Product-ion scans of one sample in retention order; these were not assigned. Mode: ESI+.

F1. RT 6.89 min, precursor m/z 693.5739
395.324 / 999
377.313 / 861
378.303 / 555
693.566 / 391
359.306 / 284
549.486 / 248
396.329 / 151
379.307 / 128
263.236 / 119
331.306 / 91
367.225 / 86
413.334 / 84
550.489 / 80
365.131 / 77
397.325 / 74
349.232 / 70
349.288 / 70
414.340 / 69

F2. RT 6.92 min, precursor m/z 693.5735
395.325 / 999
377.314 / 735
378.300 / 548
693.570 / 298
359.302 / 204
549.488 / 186
396.337 / 135
317.210 / 113
337.200 / 112
391.173 / 111
360.307 / 109
550.488 / 98
395.275 / 91
379.314 / 91
319.200 / 84
263.236 / 81
385.294 / 81
349.282 / 81

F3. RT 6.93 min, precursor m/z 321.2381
276.231 / 999
194.151 / 605
319.207 / 586
202.169 / 366
304.224 / 349
171.113 / 212
245.184 / 208
259.115 / 203
215.145 / 199
197.127 / 195
195.107 / 193
174.142 / 191
183.076 / 191
271.150 / 172
218.111 / 160
257.223 / 160
177.125 / 158
202.078 / 154

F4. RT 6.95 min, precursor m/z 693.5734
377.312 / 999
395.326 / 585
378.303 / 514
359.302 / 326
693.570 / 267
393.178 / 194
379.304 / 175
337.208 / 164
396.331 / 152
549.498 / 144
245.229 / 121
550.491 / 121
349.284 / 103
414.340 / 99
349.233 / 95
280.255 / 87
321.238 / 84
385.305 / 84

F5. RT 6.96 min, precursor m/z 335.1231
223.113 / 999
333.259 / 364
251.185 / 212
224.115 / 133
195.116 / 122
194.121 / 120
278.212 / 105
234.154 / 98
333.223 / 91
332.260 / 83
255.210 / 73
250.175 / 71
197.128 / 70
301.219 / 70
225.127 / 68
264.133 / 65
277.200 / 63
193.133 / 62

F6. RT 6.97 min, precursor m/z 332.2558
332.257 / 999
194.117 / 490
233.152 / 465
250.181 / 380
276.192 / 330
227.062 / 82
251.184 / 60
245.135 / 58
234.153 / 55
201.962 / 49
232.166 / 45
277.195 / 40
229.066 / 38
241.053 / 38
277.214 / 36
201.088 / 35
214.031 / 34
255.203 / 34

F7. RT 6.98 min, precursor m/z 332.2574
332.256 / 999
233.152 / 395
250.179 / 351
194.118 / 251
195.122 / 150
276.193 / 147
227.063 / 121
177.091 / 107
232.166 / 100
189.125 / 80
234.153 / 79
277.206 / 58
225.188 / 57
275.149 / 57
278.140 / 56
228.058 / 56
216.973 / 51
272.212 / 44

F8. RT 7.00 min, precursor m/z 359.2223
230.100 / 999
304.007 / 972
221.134 / 953
245.115 / 939
330.054 / 846
285.996 / 692
321.213 / 686
329.048 / 686
218.050 / 679
316.113 / 679
332.079 / 679
330.112 / 673
243.112 / 666
328.050 / 666
165.024 / 646
254.279 / 599
288.970 / 599
303.137 / 599

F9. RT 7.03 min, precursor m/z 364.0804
364.080 / 999
260.017 / 482
286.036 / 349
362.188 / 303
183.075 / 260
262.015 / 175
282.220 / 143
288.035 / 133
219.106 / 98
261.027 / 93
229.098 / 84
233.121 / 78
297.055 / 76
182.074 / 69
222.105 / 68
348.147 / 62
195.044 / 60
362.381 / 57

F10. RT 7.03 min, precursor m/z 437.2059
297.063 / 999
409.187 / 376
427.071 / 284
353.127 / 214
279.051 / 194
186.005 / 182
315.068 / 166
223.040 / 150
271.089 / 135
335.112 / 128
427.203 / 120
354.128 / 115
261.034 / 107
204.978 / 104
371.134 / 104
416.204 / 98
391.181 / 93
230.149 / 86

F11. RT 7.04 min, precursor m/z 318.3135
318.313 / 999
226.251 / 829
271.082 / 824
297.063 / 549
260.021 / 497
316.084 / 460
253.074 / 384
199.144 / 357
241.001 / 347
283.085 / 277
193.124 / 269
231.212 / 248
261.022 / 234
235.063 / 200
255.206 / 198
263.017 / 197
204.977 / 188
227.251 / 188

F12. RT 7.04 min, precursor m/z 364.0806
364.079 / 999
272.143 / 368
260.020 / 293
286.037 / 228
183.078 / 193
231.126 / 177
219.115 / 146
229.096 / 138
246.129 / 138
362.191 / 125
302.244 / 113
230.098 / 107
304.239 / 104
319.108 / 98
167.009 / 96
189.121 / 93
273.139 / 93
182.098 / 89

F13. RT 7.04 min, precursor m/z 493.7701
354.695 / 999
393.279 / 448
355.695 / 337
355.198 / 324
311.197 / 268
322.157 / 255
491.261 / 253
222.093 / 247
212.087 / 242
250.145 / 212
417.207 / 206
216.097 / 202
261.038 / 199
273.151 / 199
354.239 / 197
172.093 / 195
307.156 / 187
373.132 / 186

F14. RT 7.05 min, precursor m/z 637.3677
341.208 / 999
301.140 / 594
359.217 / 365
348.284 / 284
313.214 / 228
302.140 / 118
579.344 / 98
359.117 / 92
227.140 / 78
635.322 / 75
375.182 / 71
349.282 / 70
342.210 / 69
357.308 / 63
622.297 / 59
337.068 / 57
252.140 / 56
279.180 / 56

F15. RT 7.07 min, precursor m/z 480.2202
304.080 / 999
167.993 / 586
322.090 / 488
249.218 / 224
305.085 / 216
277.213 / 212
231.210 / 132
462.215 / 131
295.228 / 114
227.200 / 96
193.157 / 95
173.129 / 78
179.142 / 77
181.122 / 72
261.186 / 71
259.200 / 68
180.136 / 60
195.109 / 59

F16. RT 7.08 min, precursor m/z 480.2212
304.081 / 999
277.215 / 579
167.993 / 537
322.093 / 525
249.221 / 359
250.069 / 308
295.224 / 297
462.209 / 288
305.083 / 141
231.210 / 134
463.220 / 108
323.094 / 105
169.990 / 104
251.073 / 82
464.224 / 82
179.142 / 81
206.006 / 79
259.210 / 75

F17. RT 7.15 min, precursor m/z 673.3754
401.213 / 999
255.156 / 958
445.236 / 544
673.377 / 448
173.080 / 412
217.106 / 366
211.132 / 358
375.248 / 295
377.264 / 291
319.220 / 215
599.255 / 201
345.148 / 195
256.160 / 176
229.143 / 166
339.181 / 144
212.131 / 120
402.218 / 118
613.133 / 106

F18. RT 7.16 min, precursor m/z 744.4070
448.173 / 999
404.183 / 535
319.223 / 264
449.178 / 202
405.187 / 138
450.171 / 79
320.226 / 59
406.187 / 41
605.510 / 22

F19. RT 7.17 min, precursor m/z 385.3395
268.299 / 999
292.296 / 486
310.310 / 452
269.299 / 272
311.312 / 146
359.135 / 112
282.308 / 102
383.345 / 99
377.139 / 98
293.286 / 96
375.120 / 95
351.178 / 86
299.243 / 78
275.272 / 76
264.014 / 75
252.126 / 72
325.310 / 66
361.129 / 66

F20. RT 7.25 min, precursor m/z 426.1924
272.056 / 999
210.056 / 372
228.069 / 316
309.282 / 285
382.202 / 250
225.131 / 171
319.249 / 159
199.150 / 157
269.189 / 154
254.175 / 142
239.177 / 141
303.264 / 137
198.064 / 134
273.063 / 134
325.151 / 130
348.220 / 124
383.198 / 122
253.159 / 121

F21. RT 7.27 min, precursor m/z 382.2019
380.328 / 999
268.297 / 722
185.133 / 660
255.215 / 610
215.083 / 588
380.234 / 508
380.292 / 415
225.161 / 380
198.128 / 352
292.301 / 316
254.198 / 301
211.146 / 272
253.190 / 264
261.135 / 264
173.134 / 262
307.194 / 253
291.109 / 220
290.062 / 212

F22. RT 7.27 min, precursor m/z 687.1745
600.167 / 999
602.164 / 656
583.163 / 523
669.163 / 451
641.165 / 420
556.179 / 359
601.171 / 260
584.166 / 238
585.162 / 234
565.153 / 232
642.172 / 223
671.163 / 216
603.170 / 210
643.166 / 197
558.169 / 190
549.484 / 135
567.154 / 131
266.206 / 129

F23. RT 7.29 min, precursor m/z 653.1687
593.147 / 999
595.147 / 595
351.194 / 595
548.111 / 282
596.152 / 276
594.152 / 268
521.121 / 172
369.308 / 159
575.133 / 157
651.478 / 130
567.149 / 111
352.281 / 109
577.149 / 99
653.170 / 96
651.330 / 94
550.113 / 91
621.139 / 88
351.299 / 88

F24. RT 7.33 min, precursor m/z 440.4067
340.318 / 999
283.261 / 538
341.321 / 258
440.406 / 206
300.288 / 158
284.266 / 93
301.292 / 56
342.325 / 38

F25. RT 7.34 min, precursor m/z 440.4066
340.318 / 999
283.262 / 588
440.408 / 194
341.321 / 174
300.288 / 105
284.267 / 103
366.336 / 29
342.323 / 26
210.002 / 24
301.295 / 23
272.057 / 21

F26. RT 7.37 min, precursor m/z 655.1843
595.164 / 999
597.160 / 588
596.166 / 350
598.162 / 146
626.143 / 141
340.261 / 136
599.165 / 93
627.156 / 77
655.180 / 76
593.148 / 74
653.420 / 65
628.147 / 56
524.134 / 55
351.289 / 46
333.244 / 45
521.127 / 42
523.141 / 42
548.115 / 40

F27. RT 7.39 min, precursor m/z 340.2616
340.262 / 999
258.184 / 571
259.188 / 141
199.963 / 53
223.149 / 16
260.193 / 15
213.163 / 14

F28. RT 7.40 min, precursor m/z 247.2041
247.204 / 999
231.173 / 413
232.174 / 101
215.142 / 72
232.122 / 67
203.139 / 55
191.141 / 44
217.159 / 38
219.179 / 30
187.114 / 28
231.121 / 26
173.111 / 20
176.112 / 19
217.107 / 18
175.112 / 17
201.131 / 17
205.100 / 17
216.084 / 17

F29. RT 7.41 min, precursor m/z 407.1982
303.135 / 999
251.104 / 956
329.154 / 534
225.089 / 499
407.200 / 490
304.137 / 371
226.096 / 240
239.141 / 160
191.143 / 100
330.149 / 93
330.168 / 89
252.107 / 84
199.073 / 81
326.280 / 80
241.191 / 75
267.217 / 75
223.004 / 74
312.206 / 71

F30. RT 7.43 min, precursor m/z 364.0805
364.080 / 999
286.036 / 832
260.017 / 663
183.078 / 198
181.062 / 175
167.991 / 159
261.027 / 142
179.087 / 138
283.260 / 131
287.040 / 111
280.113 / 96
166.991 / 89
288.032 / 85
224.049 / 85
284.266 / 84
197.091 / 71
199.048 / 62
236.199 / 58

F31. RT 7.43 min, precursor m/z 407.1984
303.135 / 999
251.105 / 674
225.089 / 478
329.150 / 458
407.202 / 400
304.144 / 299
309.085 / 158
349.273 / 158
295.214 / 148
347.241 / 148
405.274 / 137
212.145 / 129
192.143 / 126
264.147 / 125
281.137 / 123
307.103 / 119
324.279 / 118
247.090 / 117

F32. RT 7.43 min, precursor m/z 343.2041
265.156 / 999
266.159 / 250
187.111 / 194
183.122 / 98
223.110 / 98
237.163 / 84
209.093 / 77
208.090 / 65
343.208 / 63
188.112 / 57
195.116 / 54
235.108 / 47
223.143 / 47
341.266 / 46
233.028 / 43
238.168 / 42
341.188 / 41
267.166 / 39

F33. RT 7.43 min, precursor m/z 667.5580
369.310 / 999
385.302 / 870
667.554 / 854
351.302 / 813
607.378 / 608
283.263 / 577
352.289 / 548
349.284 / 478
665.431 / 409
350.279 / 387
333.289 / 357
339.300 / 335
403.313 / 328
665.483 / 313
651.252 / 237
340.297 / 236
265.155 / 226
369.265 / 223

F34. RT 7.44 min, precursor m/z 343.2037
265.159 / 999
187.110 / 217
266.161 / 203
223.111 / 179
191.145 / 158
326.216 / 149
343.203 / 116
183.117 / 86
209.094 / 81
195.089 / 69
208.086 / 67
200.037 / 55
195.111 / 50
233.035 / 48
169.104 / 42
205.097 / 42
237.167 / 42
203.177 / 40

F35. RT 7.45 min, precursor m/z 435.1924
433.291 / 999
279.101 / 114
198.954 / 82
179.139 / 72
417.777 / 70
205.118 / 68
329.149 / 64
183.114 / 59
284.125 / 59
283.043 / 58
217.087 / 57
293.132 / 56
195.133 / 55
219.182 / 55
281.189 / 55
416.286 / 54
261.159 / 53
268.154 / 53

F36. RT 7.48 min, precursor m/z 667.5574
351.299 / 999
667.554 / 949
369.310 / 811
385.303 / 622
352.294 / 530
665.417 / 510
349.291 / 321
350.274 / 317
265.170 / 299
488.331 / 254
665.373 / 249
605.362 / 242
368.275 / 230
403.316 / 220
315.223 / 216
387.318 / 214
607.390 / 207
301.205 / 196

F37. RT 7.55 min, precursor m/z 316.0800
260.017 / 999
261.021 / 284
316.081 / 218
196.084 / 68
262.016 / 60
224.079 / 49
168.981 / 49
211.105 / 44
239.103 / 40
179.996 / 39
255.211 / 26
166.988 / 26
286.142 / 26
268.085 / 26
167.991 / 25
240.184 / 24
194.196 / 23
183.118 / 22

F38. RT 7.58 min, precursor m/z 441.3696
191.177 / 999
215.176 / 457
189.160 / 435
203.177 / 434
425.372 / 420
229.192 / 388
199.145 / 364
173.132 / 331
217.191 / 324
175.144 / 283
188.152 / 271
227.187 / 251
201.161 / 231
283.246 / 213
211.147 / 200
175.017 / 199
241.193 / 194
187.147 / 192

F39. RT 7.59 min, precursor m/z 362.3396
362.337 / 999
263.237 / 414
280.264 / 317
236.197 / 218
246.231 / 188
212.193 / 177
266.250 / 151
306.284 / 147
222.182 / 130
245.222 / 126
279.257 / 120
252.226 / 115
196.167 / 110
231.117 / 105
228.090 / 97
179.149 / 96
224.044 / 95
250.215 / 93

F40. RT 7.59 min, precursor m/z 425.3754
262.032 / 999
203.177 / 730
189.162 / 664
229.193 / 553
215.179 / 535
257.226 / 442
425.377 / 433
217.193 / 410
191.182 / 320
201.166 / 308
234.034 / 294
423.305 / 272
407.363 / 270
177.161 / 234
227.177 / 234
231.119 / 225
167.985 / 212
239.145 / 210

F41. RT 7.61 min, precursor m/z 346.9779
179.991 / 999
180.993 / 171
345.221 / 128
231.111 / 96
197.943 / 96
216.092 / 94
217.102 / 79
182.001 / 77
189.011 / 77
241.193 / 69
213.161 / 67
345.337 / 67
215.085 / 66
256.110 / 65
193.123 / 64
289.248 / 64
303.098 / 61
181.983 / 60

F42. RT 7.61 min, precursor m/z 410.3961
410.392 / 999
305.142 / 263
292.295 / 246
310.308 / 211
408.356 / 201
255.220 / 158
394.364 / 137
187.111 / 136
270.201 / 130
280.139 / 125
173.136 / 124
310.172 / 121
293.349 / 119
282.319 / 118
250.105 / 116
311.310 / 114
210.093 / 113
298.176 / 113

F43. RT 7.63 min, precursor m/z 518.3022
414.238 / 999
188.141 / 630
310.178 / 525
415.242 / 289
228.099 / 199
434.181 / 184
433.172 / 180
189.144 / 142
391.203 / 121
287.145 / 110
399.182 / 98
516.250 / 97
308.196 / 94
336.203 / 79
416.250 / 74
435.173 / 74
254.117 / 73
341.173 / 72

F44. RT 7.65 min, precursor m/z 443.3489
221.116 / 999
425.333 / 648
199.150 / 539
426.348 / 500
285.177 / 492
280.187 / 460
407.326 / 430
265.201 / 363
188.150 / 349
287.199 / 339
185.131 / 333
286.185 / 323
187.148 / 321
189.124 / 313
297.224 / 289
225.160 / 278
239.181 / 272
253.185 / 272

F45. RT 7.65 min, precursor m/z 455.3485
203.177 / 999
201.163 / 906
187.147 / 617
189.162 / 582
229.154 / 481
173.133 / 377
231.177 / 373
207.176 / 363
229.195 / 341
215.177 / 323
437.340 / 306
428.329 / 243
301.209 / 233
377.276 / 208
217.197 / 196
257.220 / 190
255.210 / 189
416.166 / 182

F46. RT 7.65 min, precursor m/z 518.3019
414.240 / 999
310.183 / 551
188.139 / 522
433.170 / 498
415.242 / 491
434.171 / 465
287.138 / 249
241.084 / 225
228.101 / 166
254.117 / 148
317.202 / 144
412.265 / 139
435.180 / 138
217.116 / 137
515.250 / 134
477.331 / 132
311.176 / 130
503.314 / 130

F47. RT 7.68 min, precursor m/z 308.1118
167.993 / 999
308.111 / 839
168.993 / 331
169.988 / 310
228.142 / 107
181.007 / 98
175.008 / 85
263.051 / 80
215.180 / 79
274.157 / 79
200.049 / 77
289.180 / 73
216.134 / 70
262.133 / 67
209.119 / 58
248.208 / 58
275.198 / 58
230.195 / 56

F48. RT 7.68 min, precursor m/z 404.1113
402.332 / 999
404.112 / 734
370.128 / 495
223.107 / 373
265.055 / 307
237.126 / 240
402.391 / 216
275.236 / 201
241.064 / 193
238.133 / 189
322.210 / 186
222.101 / 173
320.253 / 164
208.083 / 160
199.963 / 154
276.240 / 153
377.204 / 153
345.110 / 148

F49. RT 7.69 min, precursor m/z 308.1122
167.992 / 999
308.112 / 305
169.987 / 125
168.996 / 120
290.123 / 40
288.186 / 38
284.115 / 34
294.169 / 34
175.046 / 33
184.129 / 33
207.086 / 33
167.827 / 27
168.045 / 27
255.124 / 26
278.216 / 26
271.234 / 25
192.135 / 24
209.047 / 24

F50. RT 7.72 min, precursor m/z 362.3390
362.339 / 999
280.260 / 349
263.233 / 280
245.227 / 265
210.181 / 151
219.206 / 149
221.230 / 110
182.157 / 106
207.169 / 99
196.167 / 98
224.197 / 97
245.128 / 97
252.228 / 81
189.162 / 72
264.234 / 71
175.146 / 62
250.217 / 61
191.141 / 57

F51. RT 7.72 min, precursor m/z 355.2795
355.281 / 999
272.198 / 383
300.049 / 267
266.062 / 245
322.121 / 217
273.202 / 175
189.129 / 172
336.323 / 138
301.052 / 105
323.132 / 93
175.111 / 88
267.066 / 81
297.116 / 73
190.134 / 73
309.120 / 73
167.993 / 52
265.054 / 51
193.068 / 49

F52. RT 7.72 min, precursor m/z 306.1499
167.992 / 999
293.177 / 728
258.229 / 555
292.166 / 514
246.128 / 280
257.225 / 200
189.151 / 181
202.172 / 164
278.151 / 153
272.204 / 117
179.038 / 102
247.139 / 102
201.163 / 92
202.075 / 91
188.157 / 90
190.066 / 90
304.268 / 90
236.136 / 87

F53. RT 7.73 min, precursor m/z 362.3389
362.339 / 999
245.225 / 352
280.261 / 320
182.151 / 304
210.187 / 215
263.232 / 212
179.178 / 181
175.144 / 168
196.171 / 156
281.261 / 145
217.191 / 127
189.164 / 125
208.173 / 124
262.256 / 116
221.227 / 113
245.131 / 107
257.223 / 107
231.117 / 97

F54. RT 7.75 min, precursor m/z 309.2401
167.992 / 999
277.217 / 360
293.173 / 233
169.992 / 151
244.108 / 143
228.140 / 135
168.992 / 133
166.981 / 132
200.045 / 132
168.046 / 125
237.110 / 122
307.285 / 117
170.989 / 115
173.132 / 114
184.002 / 108
217.158 / 107
192.098 / 103
241.191 / 101

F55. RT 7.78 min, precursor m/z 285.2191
243.173 / 999
244.176 / 247
187.146 / 199
225.161 / 172
226.162 / 106
199.145 / 95
169.096 / 80
211.146 / 72
188.148 / 56
268.215 / 50
185.142 / 41
285.219 / 40
201.205 / 39
283.209 / 38
166.991 / 38
180.094 / 38
168.088 / 34
245.178 / 33

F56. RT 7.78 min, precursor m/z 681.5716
351.298 / 999
369.308 / 749
607.164 / 695
352.286 / 482
681.572 / 353
333.288 / 247
370.310 / 227
387.318 / 135
353.286 / 109
237.220 / 95
667.182 / 88
608.165 / 68
254.245 / 57
334.290 / 47
184.073 / 42
521.127 / 36
219.207 / 31
309.287 / 29

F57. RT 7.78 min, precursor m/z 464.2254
167.993 / 999
446.211 / 236
255.230 / 211
169.987 / 207
378.205 / 169
169.002 / 134
265.085 / 129
323.168 / 129
168.988 / 123
386.096 / 118
382.079 / 117
359.181 / 110
211.143 / 102
280.081 / 102
183.118 / 96
445.259 / 93
345.120 / 92
245.999 / 89

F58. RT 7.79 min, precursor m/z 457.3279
454.327 / 999
455.329 / 565
295.241 / 82
457.322 / 71
253.159 / 70
313.247 / 65
325.290 / 63
422.299 / 61
189.166 / 60
191.181 / 60
217.156 / 59
411.364 / 57
455.255 / 57
215.141 / 52
175.111 / 49
191.145 / 49
211.114 / 45
195.119 / 44

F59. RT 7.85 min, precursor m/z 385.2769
219.172 / 999
217.121 / 167
257.227 / 148
365.354 / 123
220.177 / 119
258.225 / 109
293.195 / 109
189.161 / 105
383.318 / 92
181.107 / 79
229.193 / 75
204.093 / 73
237.127 / 72
187.147 / 70
197.132 / 68
226.169 / 67
364.361 / 62
220.129 / 58

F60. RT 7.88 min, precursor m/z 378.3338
253.187 / 999
279.233 / 823
197.131 / 621
174.134 / 607
237.162 / 561
220.187 / 438
236.172 / 423
254.197 / 423
233.152 / 417
184.139 / 409
260.245 / 402
264.159 / 399
234.119 / 381
185.131 / 360
183.118 / 357
238.218 / 353
210.110 / 349
218.109 / 349

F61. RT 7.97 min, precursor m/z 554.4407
340.321 / 999
283.263 / 304
341.325 / 253
284.270 / 71
554.442 / 66
300.288 / 53
366.335 / 40
362.692 / 37
225.089 / 30
287.149 / 26
295.200 / 24
211.136 / 24
270.137 / 24
552.340 / 23
343.165 / 23
377.270 / 22
163.109 / 22
355.298 / 21

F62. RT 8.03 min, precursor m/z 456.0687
207.004 / 999
289.083 / 938
272.057 / 377
255.094 / 320
179.994 / 269
290.089 / 249
191.993 / 126
181.000 / 117
208.007 / 114
256.102 / 105
182.009 / 87
257.109 / 82
273.059 / 77
228.083 / 59
291.082 / 57
312.992 / 54
192.999 / 37
194.010 / 34

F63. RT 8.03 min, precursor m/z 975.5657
975.562 / 999
482.290 / 43
411.364 / 35
697.349 / 29
336.262 / 24
481.297 / 23
516.219 / 19
698.351 / 19
681.567 / 18
972.593 / 17
973.607 / 16
337.269 / 16
973.546 / 16
478.050 / 13
483.290 / 12
377.159 / 12
813.540 / 12
479.310 / 12

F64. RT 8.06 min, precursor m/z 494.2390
304.081 / 999
336.108 / 595
167.993 / 513
277.217 / 331
250.070 / 310
476.230 / 266
239.143 / 238
279.177 / 220
177.091 / 220
492.263 / 211
251.070 / 151
231.212 / 135
278.219 / 132
283.184 / 128
231.085 / 123
459.214 / 100
182.037 / 98
193.158 / 98

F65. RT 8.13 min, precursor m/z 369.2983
369.297 / 999
199.969 / 150
300.235 / 89
185.127 / 73
230.127 / 70
227.181 / 69
255.170 / 67
291.270 / 66
367.214 / 65
205.161 / 64
265.187 / 63
255.218 / 62
351.301 / 62
191.175 / 58
181.120 / 58
241.162 / 55
366.312 / 55
214.157 / 55

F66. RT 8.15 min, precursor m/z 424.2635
251.143 / 999
223.044 / 246
223.113 / 223
329.190 / 158
301.158 / 147
256.024 / 139
252.145 / 135
225.132 / 82
422.382 / 43
224.113 / 41
330.195 / 39
381.320 / 39
253.149 / 36
302.162 / 36
344.183 / 35
257.031 / 34
299.199 / 33
326.170 / 32

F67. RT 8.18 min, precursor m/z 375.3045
250.169 / 999
249.164 / 877
375.300 / 787
223.149 / 646
221.129 / 631
235.151 / 595
211.149 / 592
207.118 / 568
195.116 / 490
373.256 / 401
180.097 / 336
251.185 / 314
294.313 / 267
220.128 / 264
234.141 / 264
209.144 / 253
222.140 / 247
373.219 / 236

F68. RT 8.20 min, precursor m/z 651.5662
351.300 / 999
369.309 / 676
352.290 / 550
333.290 / 355
397.345 / 336
649.403 / 335
651.563 / 264
237.222 / 198
309.286 / 161
388.320 / 138
387.321 / 135
307.268 / 134
370.311 / 130
377.319 / 127
353.294 / 111
311.295 / 100
334.305 / 89
258.142 / 88

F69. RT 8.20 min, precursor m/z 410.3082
223.146 / 999
345.167 / 689
201.162 / 665
224.116 / 623
370.118 / 603
354.147 / 570
239.117 / 438
313.292 / 417
209.136 / 409
285.154 / 409
267.155 / 405
242.156 / 400
310.302 / 400
248.241 / 396
215.140 / 376
329.316 / 376
279.081 / 367
231.173 / 355

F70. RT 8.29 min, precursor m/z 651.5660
351.298 / 999
369.312 / 674
352.288 / 432
370.314 / 347
387.326 / 237
651.562 / 233
237.221 / 215
649.420 / 199
649.398 / 196
397.340 / 181
618.469 / 160
333.294 / 133
353.292 / 130
529.356 / 113
581.247 / 110
253.199 / 102
309.287 / 91
388.323 / 85

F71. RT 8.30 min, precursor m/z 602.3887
413.215 / 999
585.364 / 866
239.143 / 487
586.365 / 370
229.145 / 296
414.217 / 293
185.080 / 266
587.377 / 159
431.235 / 157
599.410 / 140
225.089 / 129
357.190 / 123
432.233 / 103
406.193 / 97
435.226 / 96
212.141 / 95
303.185 / 94
240.155 / 88

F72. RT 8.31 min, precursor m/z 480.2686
480.267 / 999
244.112 / 88
478.254 / 84
245.115 / 55
246.129 / 35
230.093 / 22
404.191 / 21
207.027 / 19
232.129 / 17
357.272 / 17
183.177 / 16
184.072 / 15
226.052 / 15
461.437 / 15
216.108 / 15
250.119 / 15
463.336 / 15
345.303 / 14

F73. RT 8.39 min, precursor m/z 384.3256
364.361 / 999
384.323 / 931
382.311 / 832
260.018 / 507
300.229 / 480
342.278 / 380
187.147 / 370
264.229 / 286
302.245 / 271
301.227 / 249
259.240 / 224
187.178 / 201
197.127 / 190
283.287 / 174
382.352 / 160
243.178 / 155
267.216 / 154
225.208 / 147

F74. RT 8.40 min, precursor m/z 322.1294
322.129 / 999
167.994 / 673
169.992 / 82
169.000 / 71
304.119 / 44
166.989 / 23
181.988 / 19
175.113 / 18
182.155 / 17
168.042 / 16
173.133 / 15
237.150 / 15
230.160 / 15
279.107 / 15
285.250 / 14

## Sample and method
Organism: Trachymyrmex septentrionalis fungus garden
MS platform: maXis
Study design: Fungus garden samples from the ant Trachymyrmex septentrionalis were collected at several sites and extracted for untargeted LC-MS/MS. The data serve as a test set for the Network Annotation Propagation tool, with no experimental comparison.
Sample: extract: dichloromethane/methanol; material: fungus garden; method: C18 reversed phase, ESI, maXis Q-TOF
Data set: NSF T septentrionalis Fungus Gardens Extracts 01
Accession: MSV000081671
